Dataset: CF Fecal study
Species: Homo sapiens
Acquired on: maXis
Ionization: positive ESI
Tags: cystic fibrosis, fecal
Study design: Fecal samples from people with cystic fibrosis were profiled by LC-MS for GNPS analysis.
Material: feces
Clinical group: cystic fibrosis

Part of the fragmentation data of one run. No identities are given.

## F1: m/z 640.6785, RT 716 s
#MZ;Relative
638.6932;100
640.6782;84
638.3570;67
149.0860;38
639.0271;37
166.0798;24
144.0670;23
249.0967;20
293.1205;20
513.3596;19
625.2983;18
188.0897;17
177.1008;16
632.6840;15

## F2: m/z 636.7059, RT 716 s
#MZ;Relative
149.0864;100
166.0790;59
144.0682;57
513.3628;56
293.1195;53
249.0958;52
177.1012;51
133.0771;33
188.0909;30
636.7036;26
631.3666;23
557.3882;22
633.0157;21
625.3049;21

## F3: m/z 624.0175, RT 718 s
#MZ;Relative
624.0164;100
149.0862;73
621.9887;62
293.1187;60
249.0959;60
166.0782;51
133.0771;44
622.3652;32
513.3596;30
603.2828;29
353.1716;28
144.0678;28
150.0886;25
177.1009;24

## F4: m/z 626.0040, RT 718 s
#MZ;Relative
626.0042;100
624.0164;89
623.6803;88
293.1185;68
149.0870;53
166.0800;47
133.0763;44
624.3517;41
177.1014;37
513.3582;36
144.0666;36
188.0905;29
249.0963;27
474.2173;26

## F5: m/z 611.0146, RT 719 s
#MZ;Relative
611.0152;100
149.0920;45
177.1062;33
293.1284;31
609.3622;29
249.1057;26
513.3809;25
514.5911;22
609.0239;22
144.0711;22
188.0966;18
459.2273;18
133.0812;17
279.8090;16

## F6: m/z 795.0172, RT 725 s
#MZ;Relative
792.5151;100
792.0129;78
793.0151;41
149.0960;28
557.4205;26
133.0867;21
793.5169;20
513.3933;18
579.3311;15
177.1123;13
144.0771;12
293.1382;11
579.8313;11
558.4232;11

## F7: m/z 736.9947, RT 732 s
#MZ;Relative
513.3931;100
149.0961;86
133.0858;65
524.2809;55
557.4209;55
177.1112;53
558.4194;48
514.3949;48
184.0715;43
249.1105;40
736.9913;39
524.7818;38
221.1386;35
166.0903;33

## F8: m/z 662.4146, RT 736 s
#MZ;Relative
662.4146;100
659.9344;28
660.4373;27
149.0965;8
293.1385;5
651.9215;5
651.4209;4
513.3937;4
249.1128;3
144.0765;3
133.0860;3
557.4212;2
177.1119;2
166.0909;2

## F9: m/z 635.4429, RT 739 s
#MZ;Relative
149.0959;100
513.3929;52
629.4073;51
133.0851;50
249.1127;48
629.9073;41
293.1392;41
635.4399;35
144.0767;32
177.1112;30
611.3244;24
557.4227;23
414.2151;22
514.3984;17

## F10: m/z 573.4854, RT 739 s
#MZ;Relative
573.4857;100
263.2366;4
317.2428;4
193.1644;3
123.1184;3
133.0990;3
245.2235;3
109.0981;2
149.1327;2
137.1351;2
147.1171;2
265.2519;2
121.0987;2
189.1622;2

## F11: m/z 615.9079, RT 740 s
#MZ;Relative
615.9059;100
149.0966;73
607.3934;46
293.1382;45
133.0854;41
513.3937;33
249.1114;31
392.2044;24
474.2461;23
607.8934;22
298.1698;21
177.1121;19
166.0900;18
144.0765;17

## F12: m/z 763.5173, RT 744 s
#MZ;Relative
184.0732;100
101.0704;97
760.5823;48
761.5829;31
763.5137;13
157.1196;12
124.9994;12
102.0739;11
313.2933;8
313.2675;7
761.4768;7
99.0436;6
293.1967;5
177.1140;5

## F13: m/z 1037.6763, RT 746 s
#MZ;Relative
1037.6774;100
1033.7240;13
557.4216;8
1032.7079;8
558.4208;7
513.4011;7
1035.7081;7
1034.7242;7
133.0866;7
233.0983;5
175.1262;5

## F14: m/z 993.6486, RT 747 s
#MZ;Relative
993.6451;100
989.6997;9
149.0961;8
990.6910;8
988.6921;6
558.4167;5
133.0868;5
557.4178;4
134.0896;4
177.1093;4
145.0539;3
514.4020;3
247.0902;3
233.1342;3

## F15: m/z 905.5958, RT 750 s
#MZ;Relative
905.5972;100
901.6409;8
902.6331;4
903.1293;4
903.6365;2
557.4241;2
149.0953;2
558.4253;2
177.1099;2
99.0448;2
207.0947;2
514.4221;1
639.3101;1
115.0766;1

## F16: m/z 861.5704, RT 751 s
#MZ;Relative
861.5712;100
857.6185;5
149.0986;4
858.6110;2
150.0976;2
293.1441;2
264.2722;2
840.5939;1
557.4166;1
595.2747;1
131.0344;1
249.1143;1
233.1098;1
513.3898;1

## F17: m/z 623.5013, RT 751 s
#MZ;Relative
623.4998;100
297.2806;30
620.5320;20
621.5328;12
298.2805;10
164.1522;5
193.1629;5
307.2623;5
109.1008;5
283.2601;4
345.2336;4
293.2458;3
131.0832;3
177.1290;3

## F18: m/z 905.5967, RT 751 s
#MZ;Relative
905.5980;100
149.0935;7
902.6216;7
901.6343;6
903.1158;6
903.6290;6
557.4283;5
145.0476;5
558.4244;4
902.1238;4
177.1105;4
150.0991;3

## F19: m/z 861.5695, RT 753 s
#MZ;Relative
861.5719;100
858.6246;3
133.0849;3
857.6275;2
134.0950;2
203.1296;2

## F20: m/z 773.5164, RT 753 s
#MZ;Relative
773.5189;100
184.0740;3
771.0170;3
321.2501;3
507.2212;3
149.0968;2
191.1047;2
518.6234;2
243.1216;1
769.5673;1
603.4897;1

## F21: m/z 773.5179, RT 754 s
#MZ;Relative
773.5175;100
507.2222;2
243.1182;1
149.0990;1
133.0848;1
769.5630;1
293.1388;1
177.1179;1
249.1140;1
771.5016;1
771.0115;1
770.5059;1
605.5051;1
604.4982;1

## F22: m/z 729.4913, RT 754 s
#MZ;Relative
729.4920;100
149.0952;2
463.1933;2
726.4773;1
130.1008;1
133.0879;1
367.1710;1
165.0913;1
727.4686;1
463.2486;1

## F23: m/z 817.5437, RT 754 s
#MZ;Relative
817.5427;100
242.2826;6
264.2697;6
814.5840;5
252.2659;5
514.3931;4
243.2864;3
797.6688;3
534.2573;3
265.2712;2
635.6004;2
796.6621;2
813.5882;2
815.0394;2

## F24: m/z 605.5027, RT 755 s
#MZ;Relative
603.4961;100
297.2804;18
321.2437;13
605.5033;13
603.4039;10
247.2379;9
265.2518;7
263.2370;7
307.2617;6
298.2813;6
149.1340;5
293.2427;5
186.1278;5
177.1627;4

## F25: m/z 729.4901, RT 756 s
#MZ;Relative
729.4916;100
339.2788;4
132.1012;3
229.1989;3
136.0918;3
367.1563;3
149.0935;3
727.4626;3
727.5421;3
445.2859;2

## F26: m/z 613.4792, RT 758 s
#MZ;Relative
297.2785;100
283.2635;64
265.2512;29
298.2821;24
613.4785;20
247.2417;17
284.2655;14
139.1089;9
149.1308;9
321.2417;8
299.2574;8
135.1171;8
266.2597;8
163.1492;8

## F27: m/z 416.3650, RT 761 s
#MZ;Relative
151.0759;100
416.3648;90
150.0678;23
191.1073;14
152.0797;10
177.0925;5
192.1088;4
122.0715;4

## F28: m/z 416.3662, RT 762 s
#MZ;Relative
416.3657;100
151.0762;95
191.1074;16
150.0678;15
152.0802;11
123.0799;4

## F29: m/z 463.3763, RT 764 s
#MZ;Relative
463.3763;100
319.2680;5

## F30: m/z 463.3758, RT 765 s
#MZ;Relative
463.3775;100
319.2646;4

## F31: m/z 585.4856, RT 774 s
#MZ;Relative
585.4856;100
269.2462;12
582.4615;11
302.2871;7
583.4653;7
133.1027;6
583.5388;6
281.2488;5
263.2415;5
582.5172;4

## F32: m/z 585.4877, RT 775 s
#MZ;Relative
585.4885;100
303.2873;8
582.5165;7
583.4398;6
302.2848;5
177.1149;4
306.2808;4
583.5341;4
292.2610;4
295.2587;4

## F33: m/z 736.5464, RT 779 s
#MZ;Relative
736.5451;100
454.2899;9
414.2979;7
433.2324;6
661.5095;5
242.2861;5
416.3141;4
662.5168;4
313.2782;4
144.0744;4
243.2872;4
436.2728;4
184.0728;3
455.3001;3

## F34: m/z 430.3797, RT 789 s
#MZ;Relative
165.0908;100
430.3787;94
164.0831;20
177.0897;17
166.0963;13
163.1141;13
205.1234;12
136.0868;8
137.0959;8
149.0953;7
191.1079;7
219.1347;6
215.1402;5
173.1329;5

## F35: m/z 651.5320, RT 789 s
#MZ;Relative
651.5311;100
649.4547;9
649.5139;8
355.2590;6
368.3069;6
649.3992;6
215.1775;5

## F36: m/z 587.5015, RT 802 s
#MZ;Relative
587.5000;100
269.2490;23
219.2099;17
293.2091;17
584.5399;16
283.2663;15
585.5432;13
297.2773;12
237.2262;11
199.1708;11
272.2284;10
271.2278;10
270.2460;9
295.2278;9

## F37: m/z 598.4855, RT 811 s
#MZ;Relative
297.2789;100
265.2509;29
598.4894;22
298.2837;19
149.1336;18
305.2460;15
247.2424;12
221.2274;11
332.1786;11
595.4601;9
595.5697;9
241.2192;8
319.2627;7
111.0783;7

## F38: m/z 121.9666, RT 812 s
#MZ;Relative
121.9656;100
103.9570;87
105.9529;72

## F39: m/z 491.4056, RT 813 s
#MZ;Relative
491.4044;100
242.2838;14
489.5191;13
319.2541;11

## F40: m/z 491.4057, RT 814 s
#MZ;Relative
491.4064;100
270.3180;7
489.5083;5

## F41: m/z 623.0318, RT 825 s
#MZ;Relative
623.0369;100
393.9699;98
290.9264;59
414.9710;58
267.9490;56
413.9799;54
541.0030;45
455.9830;44
331.9517;42
289.9501;41
477.9875;37
415.9756;32
540.0159;32
373.9653;32

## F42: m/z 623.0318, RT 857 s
#MZ;Relative
623.0267;100
540.0044;63
413.9791;54
558.0176;45
393.9692;44
494.0008;38
287.9465;38
477.9861;35
331.9526;31
455.9864;27
289.9427;23
290.9229;23
333.9507;23
204.9724;21

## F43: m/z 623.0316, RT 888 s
#MZ;Relative
623.0323;100
540.0064;75
477.9911;67
393.9734;53
475.9908;53
558.0184;48
415.9723;38
395.9598;37
455.9907;33
413.9759;32
352.9422;28
456.9899;28
540.0833;28
329.9627;24

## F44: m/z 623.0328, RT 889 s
#MZ;Relative
623.0322;100
540.0040;93
475.9968;50
393.9678;38
477.9905;30
455.9916;25
558.0214;24
310.9997;22
413.9735;21
331.9530;18
414.9590;18
333.9534;17
541.0118;16
351.9595;16
